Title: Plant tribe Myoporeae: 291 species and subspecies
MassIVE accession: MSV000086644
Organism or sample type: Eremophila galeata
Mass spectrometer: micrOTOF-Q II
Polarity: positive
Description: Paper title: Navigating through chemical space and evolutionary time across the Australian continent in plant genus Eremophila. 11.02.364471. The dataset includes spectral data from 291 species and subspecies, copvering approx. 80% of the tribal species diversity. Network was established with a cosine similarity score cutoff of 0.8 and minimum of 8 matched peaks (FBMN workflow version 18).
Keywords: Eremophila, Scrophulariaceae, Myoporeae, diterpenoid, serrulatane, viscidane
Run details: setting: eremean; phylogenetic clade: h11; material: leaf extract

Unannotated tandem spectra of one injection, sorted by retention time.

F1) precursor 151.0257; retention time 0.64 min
| m/z | rel. int. |
|---|---|
| 66.019 | 26 |
| 68.981 | 100 |
| 69.983 | 21 |
| 70.980 | 13 |
| 82.015 | 18 |
| 86.991 | 30 |
| 96.989 | 12 |
| 100.023 | 11 |
| 110.009 | 45 |
| 128.020 | 32 |

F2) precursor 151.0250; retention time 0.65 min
| m/z | rel. int. |
|---|---|
| 66.019 | 32 |
| 68.982 | 100 |
| 69.981 | 13 |
| 70.978 | 11 |
| 82.013 | 25 |
| 86.992 | 18 |
| 100.024 | 9 |
| 105.001 | 6 |
| 110.008 | 41 |
| 128.022 | 22 |

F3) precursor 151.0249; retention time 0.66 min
| m/z | rel. int. |
|---|---|
| 66.020 | 28 |
| 68.982 | 100 |
| 69.983 | 15 |
| 70.979 | 10 |
| 82.013 | 17 |
| 86.993 | 23 |
| 96.988 | 13 |
| 110.008 | 45 |
| 111.011 | 9 |
| 128.020 | 24 |

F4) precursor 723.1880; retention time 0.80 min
| m/z | rel. int. |
|---|---|
| 381.079 | 100 |
| 382.081 | 20 |
| 383.080 | 13 |

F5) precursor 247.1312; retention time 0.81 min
| m/z | rel. int. |
|---|---|
| 70.066 | 32 |
| 87.081 | 10 |
| 97.076 | 7 |
| 98.097 | 38 |
| 114.094 | 12 |
| 116.082 | 7 |
| 130.098 | 51 |
| 142.086 | 100 |
| 143.089 | 11 |
| 188.088 | 17 |

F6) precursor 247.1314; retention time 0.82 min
| m/z | rel. int. |
|---|---|
| 60.054 | 8 |
| 70.067 | 31 |
| 72.082 | 8 |
| 98.098 | 26 |
| 114.096 | 10 |
| 130.098 | 36 |
| 131.099 | 8 |
| 142.086 | 100 |
| 143.089 | 9 |
| 144.101 | 12 |

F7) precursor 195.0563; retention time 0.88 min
| m/z | rel. int. |
|---|---|
| 77.039 | 34 |
| 78.042 | 10 |
| 79.055 | 14 |
| 81.033 | 7 |
| 81.068 | 9 |
| 91.054 | 44 |
| 93.070 | 40 |
| 103.054 | 19 |
| 121.065 | 100 |
| 149.060 | 26 |

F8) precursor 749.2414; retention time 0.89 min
| m/z | rel. int. |
|---|---|
| 149.060 | 9 |
| 167.070 | 8 |
| 177.054 | 9 |
| 195.065 | 100 |
| 196.069 | 11 |
| 213.076 | 88 |
| 214.079 | 11 |
| 357.117 | 4 |

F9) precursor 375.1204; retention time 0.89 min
| m/z | rel. int. |
|---|---|
| 121.066 | 20 |
| 149.060 | 100 |
| 150.060 | 16 |
| 159.045 | 10 |
| 161.061 | 8 |
| 177.054 | 57 |
| 179.071 | 15 |
| 195.067 | 38 |
| 213.075 | 10 |
| 215.086 | 12 |

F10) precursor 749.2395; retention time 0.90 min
| m/z | rel. int. |
|---|---|
| 149.059 | 9 |
| 167.069 | 6 |
| 177.055 | 11 |
| 195.065 | 100 |
| 196.068 | 11 |
| 213.076 | 79 |
| 214.078 | 7 |
| 357.119 | 4 |
| 375.124 | 3 |

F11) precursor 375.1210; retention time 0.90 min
| m/z | rel. int. |
|---|---|
| 109.061 | 7 |
| 121.064 | 16 |
| 149.059 | 100 |
| 150.062 | 9 |
| 154.053 | 7 |
| 167.066 | 8 |
| 177.055 | 51 |
| 195.068 | 34 |
| 197.082 | 8 |
| 215.092 | 9 |

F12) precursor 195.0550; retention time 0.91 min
| m/z | rel. int. |
|---|---|
| 77.038 | 46 |
| 79.055 | 9 |
| 81.034 | 9 |
| 81.068 | 12 |
| 91.055 | 53 |
| 93.070 | 33 |
| 103.054 | 18 |
| 121.065 | 100 |
| 122.068 | 8 |
| 149.058 | 22 |

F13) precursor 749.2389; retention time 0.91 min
| m/z | rel. int. |
|---|---|
| 149.060 | 9 |
| 163.060 | 3 |
| 167.070 | 6 |
| 177.055 | 10 |
| 195.065 | 100 |
| 196.069 | 10 |
| 213.076 | 82 |
| 214.079 | 8 |
| 357.122 | 4 |

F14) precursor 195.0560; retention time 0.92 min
| m/z | rel. int. |
|---|---|
| 77.039 | 37 |
| 79.053 | 10 |
| 81.070 | 12 |
| 91.054 | 45 |
| 93.070 | 31 |
| 103.053 | 23 |
| 105.071 | 8 |
| 121.064 | 100 |
| 122.070 | 9 |
| 149.059 | 23 |

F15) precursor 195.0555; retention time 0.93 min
| m/z | rel. int. |
|---|---|
| 77.039 | 36 |
| 79.054 | 13 |
| 81.069 | 13 |
| 91.054 | 43 |
| 93.070 | 33 |
| 95.051 | 8 |
| 103.054 | 24 |
| 105.067 | 8 |
| 121.065 | 100 |
| 149.059 | 18 |

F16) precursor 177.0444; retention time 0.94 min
| m/z | rel. int. |
|---|---|
| 77.039 | 55 |
| 78.042 | 13 |
| 79.053 | 16 |
| 91.054 | 100 |
| 93.069 | 48 |
| 103.054 | 52 |
| 105.046 | 13 |
| 105.070 | 30 |
| 121.066 | 20 |
| 131.048 | 14 |

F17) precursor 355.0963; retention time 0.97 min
| m/z | rel. int. |
|---|---|
| 111.042 | 3 |
| 121.066 | 4 |
| 135.044 | 4 |
| 145.028 | 7 |
| 149.058 | 11 |
| 163.040 | 100 |
| 164.045 | 11 |
| 177.056 | 8 |
| 195.070 | 9 |

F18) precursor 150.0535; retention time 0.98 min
| m/z | rel. int. |
|---|---|
| 77.038 | 100 |
| 78.043 | 9 |
| 79.055 | 7 |
| 81.069 | 7 |
| 91.055 | 78 |
| 93.071 | 9 |
| 95.049 | 12 |
| 103.053 | 16 |
| 105.043 | 10 |
| 121.066 | 32 |

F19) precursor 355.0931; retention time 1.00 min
| m/z | rel. int. |
|---|---|
| 117.031 | 3 |
| 121.065 | 8 |
| 133.057 | 3 |
| 145.027 | 6 |
| 149.060 | 8 |
| 163.039 | 100 |
| 164.045 | 14 |
| 177.050 | 5 |
| 195.069 | 11 |

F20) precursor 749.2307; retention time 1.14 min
| m/z | rel. int. |
|---|---|
| 149.063 | 8 |
| 167.076 | 7 |
| 177.055 | 15 |
| 195.065 | 100 |
| 196.070 | 14 |
| 213.077 | 82 |
| 214.077 | 7 |
| 325.108 | 5 |
| 375.127 | 4 |

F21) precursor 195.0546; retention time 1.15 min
| m/z | rel. int. |
|---|---|
| 77.038 | 30 |
| 79.057 | 6 |
| 81.071 | 10 |
| 91.055 | 39 |
| 93.069 | 35 |
| 95.046 | 6 |
| 103.055 | 11 |
| 121.065 | 100 |
| 122.073 | 6 |
| 149.060 | 21 |

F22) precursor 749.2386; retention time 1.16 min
| m/z | rel. int. |
|---|---|
| 149.059 | 12 |
| 167.068 | 6 |
| 177.055 | 14 |
| 195.065 | 100 |
| 196.070 | 12 |
| 213.077 | 75 |
| 214.079 | 10 |
| 339.107 | 4 |
| 357.117 | 3 |
| 375.128 | 4 |

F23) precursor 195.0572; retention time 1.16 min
| m/z | rel. int. |
|---|---|
| 77.038 | 42 |
| 79.054 | 10 |
| 81.069 | 16 |
| 91.055 | 40 |
| 93.070 | 38 |
| 103.052 | 32 |
| 107.050 | 7 |
| 121.065 | 100 |
| 131.051 | 8 |
| 149.058 | 22 |

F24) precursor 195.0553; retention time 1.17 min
| m/z | rel. int. |
|---|---|
| 77.038 | 49 |
| 79.055 | 8 |
| 81.070 | 10 |
| 91.055 | 59 |
| 93.072 | 30 |
| 103.054 | 37 |
| 105.043 | 8 |
| 121.065 | 100 |
| 122.069 | 14 |
| 149.059 | 19 |

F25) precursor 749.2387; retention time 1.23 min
| m/z | rel. int. |
|---|---|
| 149.059 | 9 |
| 167.070 | 6 |
| 177.055 | 10 |
| 195.066 | 100 |
| 196.068 | 10 |
| 213.075 | 80 |
| 214.080 | 8 |
| 339.104 | 3 |
| 357.117 | 4 |

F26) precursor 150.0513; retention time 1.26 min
| m/z | rel. int. |
|---|---|
| 65.037 | 13 |
| 77.038 | 100 |
| 78.048 | 12 |
| 81.032 | 13 |
| 91.055 | 71 |
| 92.057 | 11 |
| 93.070 | 12 |
| 95.047 | 15 |
| 103.054 | 20 |
| 121.063 | 21 |

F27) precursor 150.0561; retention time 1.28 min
| m/z | rel. int. |
|---|---|
| 65.038 | 8 |
| 77.038 | 100 |
| 78.046 | 17 |
| 81.070 | 8 |
| 91.055 | 70 |
| 92.054 | 7 |
| 93.069 | 29 |
| 103.056 | 15 |
| 105.043 | 13 |
| 121.065 | 33 |

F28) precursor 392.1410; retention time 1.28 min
| m/z | rel. int. |
|---|---|
| 85.027 | 7 |
| 121.067 | 9 |
| 149.059 | 100 |
| 150.062 | 7 |
| 159.040 | 6 |
| 167.068 | 22 |
| 177.054 | 63 |
| 178.055 | 10 |
| 195.066 | 57 |
| 196.069 | 10 |

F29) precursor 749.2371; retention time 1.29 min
| m/z | rel. int. |
|---|---|
| 149.059 | 9 |
| 163.058 | 4 |
| 167.070 | 7 |
| 177.054 | 12 |
| 195.065 | 100 |
| 196.067 | 12 |
| 213.075 | 78 |
| 214.081 | 9 |
| 339.105 | 3 |
| 357.118 | 3 |

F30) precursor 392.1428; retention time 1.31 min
| m/z | rel. int. |
|---|---|
| 121.063 | 15 |
| 149.059 | 100 |
| 150.064 | 8 |
| 167.069 | 13 |
| 169.079 | 4 |
| 177.056 | 69 |
| 178.054 | 10 |
| 195.065 | 61 |
| 196.067 | 6 |
| 213.081 | 5 |

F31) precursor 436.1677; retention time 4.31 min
| m/z | rel. int. |
|---|---|
| 109.064 | 5 |
| 151.074 | 41 |
| 152.077 | 5 |
| 161.061 | 15 |
| 179.071 | 100 |
| 180.071 | 10 |
| 197.081 | 55 |
| 198.081 | 6 |
| 221.070 | 5 |
| 239.100 | 7 |

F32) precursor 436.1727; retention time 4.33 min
| m/z | rel. int. |
|---|---|
| 151.077 | 27 |
| 161.060 | 15 |
| 162.063 | 4 |
| 167.072 | 4 |
| 177.049 | 5 |
| 179.071 | 100 |
| 180.072 | 19 |
| 197.079 | 50 |
| 198.087 | 6 |
| 239.094 | 13 |

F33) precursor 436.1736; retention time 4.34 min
| m/z | rel. int. |
|---|---|
| 85.030 | 10 |
| 109.062 | 9 |
| 151.075 | 24 |
| 151.118 | 5 |
| 161.057 | 17 |
| 179.070 | 100 |
| 180.075 | 11 |
| 197.082 | 40 |
| 198.081 | 7 |
| 239.089 | 6 |

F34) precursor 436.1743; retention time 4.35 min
| m/z | rel. int. |
|---|---|
| 81.071 | 7 |
| 109.063 | 6 |
| 133.068 | 5 |
| 151.075 | 21 |
| 161.060 | 8 |
| 179.070 | 100 |
| 180.078 | 9 |
| 197.080 | 61 |
| 198.079 | 7 |
| 239.114 | 5 |

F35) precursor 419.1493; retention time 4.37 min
| m/z | rel. int. |
|---|---|
| 81.069 | 13 |
| 109.067 | 8 |
| 133.067 | 9 |
| 151.076 | 43 |
| 161.062 | 17 |
| 179.070 | 100 |
| 180.077 | 8 |
| 197.079 | 98 |
| 198.084 | 7 |
| 239.091 | 13 |

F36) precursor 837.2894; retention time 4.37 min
| m/z | rel. int. |
|---|---|
| 179.069 | 34 |
| 197.081 | 100 |
| 198.081 | 10 |
| 239.093 | 49 |
| 240.089 | 7 |
| 257.104 | 47 |
| 323.107 | 9 |
| 341.125 | 16 |
| 383.116 | 7 |
| 419.152 | 7 |

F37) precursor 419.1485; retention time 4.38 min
| m/z | rel. int. |
|---|---|
| 81.069 | 17 |
| 109.064 | 7 |
| 151.075 | 51 |
| 152.078 | 9 |
| 161.060 | 13 |
| 179.069 | 100 |
| 180.074 | 10 |
| 197.083 | 69 |
| 198.083 | 11 |
| 239.094 | 12 |

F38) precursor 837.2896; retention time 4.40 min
| m/z | rel. int. |
|---|---|
| 151.075 | 8 |
| 179.069 | 37 |
| 197.080 | 100 |
| 198.088 | 13 |
| 239.090 | 62 |
| 240.098 | 7 |
| 257.101 | 79 |
| 258.105 | 13 |
| 341.121 | 24 |
| 383.130 | 8 |

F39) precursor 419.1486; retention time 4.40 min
| m/z | rel. int. |
|---|---|
| 81.071 | 13 |
| 109.065 | 9 |
| 133.065 | 5 |
| 151.075 | 56 |
| 161.059 | 7 |
| 179.070 | 100 |
| 180.071 | 12 |
| 197.081 | 93 |
| 198.082 | 14 |
| 239.093 | 12 |

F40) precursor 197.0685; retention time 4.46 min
| m/z | rel. int. |
|---|---|
| 79.053 | 14 |
| 81.070 | 100 |
| 99.004 | 9 |
| 105.072 | 21 |
| 106.075 | 7 |
| 108.060 | 7 |
| 109.066 | 17 |
| 133.065 | 18 |
| 151.074 | 14 |
| 161.061 | 6 |

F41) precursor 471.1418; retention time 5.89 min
| m/z | rel. int. |
|---|---|
| 71.049 | 34 |
| 85.028 | 41 |
| 86.033 | 4 |
| 129.054 | 25 |
| 147.067 | 10 |
| 163.039 | 100 |
| 164.042 | 12 |
| 181.052 | 4 |
| 325.089 | 15 |
| 326.094 | 3 |

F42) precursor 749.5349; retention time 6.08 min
| m/z | rel. int. |
|---|---|
| 303.242 | 13 |
| 304.239 | 6 |
| 321.238 | 47 |
| 322.243 | 9 |
| 339.254 | 71 |
| 340.272 | 16 |
| 341.272 | 5 |
| 357.262 | 100 |
| 358.265 | 24 |
| 359.289 | 6 |

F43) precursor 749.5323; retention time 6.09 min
| m/z | rel. int. |
|---|---|
| 303.226 | 12 |
| 304.232 | 4 |
| 321.240 | 40 |
| 322.244 | 4 |
| 339.253 | 72 |
| 340.255 | 13 |
| 340.299 | 8 |
| 341.254 | 5 |
| 357.263 | 100 |
| 358.269 | 19 |

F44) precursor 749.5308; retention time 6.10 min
| m/z | rel. int. |
|---|---|
| 303.237 | 23 |
| 304.232 | 4 |
| 304.272 | 4 |
| 321.238 | 41 |
| 322.249 | 13 |
| 323.291 | 4 |
| 339.255 | 68 |
| 340.252 | 14 |
| 357.264 | 100 |
| 358.268 | 13 |

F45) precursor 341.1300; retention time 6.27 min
| m/z | rel. int. |
|---|---|
| 93.067 | 19 |
| 119.084 | 12 |
| 137.058 | 100 |
| 138.066 | 11 |
| 175.071 | 18 |
| 199.071 | 14 |
| 219.078 | 12 |
| 251.111 | 26 |
| 259.080 | 11 |
| 279.102 | 15 |

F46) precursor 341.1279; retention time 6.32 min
| m/z | rel. int. |
|---|---|
| 109.103 | 13 |
| 137.060 | 100 |
| 161.062 | 28 |
| 175.078 | 19 |
| 199.074 | 18 |
| 219.083 | 13 |
| 248.081 | 11 |
| 251.108 | 46 |
| 279.103 | 13 |
| 291.102 | 13 |

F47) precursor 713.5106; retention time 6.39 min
| m/z | rel. int. |
|---|---|
| 285.209 | 4 |
| 303.233 | 10 |
| 304.234 | 4 |
| 321.238 | 20 |
| 322.244 | 3 |
| 337.246 | 9 |
| 339.252 | 100 |
| 340.250 | 25 |
| 458.006 | 3 |

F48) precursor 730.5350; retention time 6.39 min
| m/z | rel. int. |
|---|---|
| 211.214 | 4 |
| 319.210 | 4 |
| 321.246 | 8 |
| 337.252 | 5 |
| 339.255 | 100 |
| 339.416 | 5 |
| 340.259 | 28 |
| 357.264 | 13 |
| 374.290 | 36 |
| 375.292 | 11 |

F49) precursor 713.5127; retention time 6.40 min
| m/z | rel. int. |
|---|---|
| 257.208 | 3 |
| 303.230 | 9 |
| 304.236 | 3 |
| 321.240 | 17 |
| 322.251 | 5 |
| 337.236 | 4 |
| 339.254 | 100 |
| 340.256 | 20 |
| 357.253 | 3 |

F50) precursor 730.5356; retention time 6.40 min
| m/z | rel. int. |
|---|---|
| 303.239 | 8 |
| 321.238 | 9 |
| 339.255 | 100 |
| 340.253 | 30 |
| 341.274 | 5 |
| 355.247 | 5 |
| 357.265 | 12 |
| 358.270 | 5 |
| 374.289 | 55 |
| 375.297 | 11 |

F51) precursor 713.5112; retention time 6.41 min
| m/z | rel. int. |
|---|---|
| 303.230 | 9 |
| 321.239 | 17 |
| 322.244 | 4 |
| 323.246 | 3 |
| 339.255 | 100 |
| 340.260 | 17 |
| 341.263 | 8 |

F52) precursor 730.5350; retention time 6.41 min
| m/z | rel. int. |
|---|---|
| 303.239 | 4 |
| 321.248 | 8 |
| 339.252 | 100 |
| 340.255 | 17 |
| 340.327 | 4 |
| 357.263 | 9 |
| 374.292 | 49 |
| 375.292 | 15 |

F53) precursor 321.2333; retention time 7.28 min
| m/z | rel. int. |
|---|---|
| 81.070 | 85 |
| 93.069 | 77 |
| 95.085 | 100 |
| 107.085 | 86 |
| 109.100 | 67 |
| 121.101 | 53 |
| 133.099 | 52 |
| 135.116 | 50 |
| 149.131 | 35 |
| 161.130 | 43 |

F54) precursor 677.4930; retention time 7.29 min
| m/z | rel. int. |
|---|---|
| 109.102 | 7 |
| 163.146 | 8 |
| 257.231 | 7 |
| 267.249 | 6 |
| 303.232 | 69 |
| 304.237 | 23 |
| 319.249 | 10 |
| 321.245 | 100 |
| 322.247 | 24 |
| 323.249 | 7 |

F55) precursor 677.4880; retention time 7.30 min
| m/z | rel. int. |
|---|---|
| 95.085 | 5 |
| 109.099 | 8 |
| 257.229 | 9 |
| 275.236 | 9 |
| 285.225 | 6 |
| 303.233 | 45 |
| 304.236 | 15 |
| 319.222 | 4 |
| 321.243 | 100 |
| 322.245 | 26 |

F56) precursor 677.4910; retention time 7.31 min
| m/z | rel. int. |
|---|---|
| 95.085 | 5 |
| 257.226 | 12 |
| 275.238 | 7 |
| 285.232 | 8 |
| 303.234 | 57 |
| 303.310 | 5 |
| 304.232 | 16 |
| 321.244 | 100 |
| 322.244 | 20 |
| 323.246 | 5 |

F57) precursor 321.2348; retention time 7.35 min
| m/z | rel. int. |
|---|---|
| 81.070 | 100 |
| 93.070 | 89 |
| 95.086 | 79 |
| 107.086 | 100 |
| 109.102 | 51 |
| 119.083 | 52 |
| 121.102 | 69 |
| 131.084 | 49 |
| 133.101 | 47 |
| 135.118 | 40 |

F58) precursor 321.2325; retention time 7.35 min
| m/z | rel. int. |
|---|---|
| 81.069 | 100 |
| 93.069 | 75 |
| 95.085 | 80 |
| 107.085 | 100 |
| 109.100 | 65 |
| 119.086 | 49 |
| 121.101 | 72 |
| 133.102 | 50 |
| 135.115 | 58 |
| 161.130 | 47 |

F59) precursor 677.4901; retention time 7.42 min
| m/z | rel. int. |
|---|---|
| 95.086 | 5 |
| 193.121 | 4 |
| 257.218 | 14 |
| 275.230 | 6 |
| 285.222 | 16 |
| 303.230 | 70 |
| 304.234 | 19 |
| 321.241 | 100 |
| 321.341 | 5 |
| 322.246 | 32 |

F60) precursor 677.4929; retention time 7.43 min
| m/z | rel. int. |
|---|---|
| 81.069 | 5 |
| 123.117 | 4 |
| 163.146 | 4 |
| 257.229 | 7 |
| 285.220 | 11 |
| 286.221 | 6 |
| 303.234 | 45 |
| 304.239 | 14 |
| 321.242 | 100 |
| 322.246 | 18 |
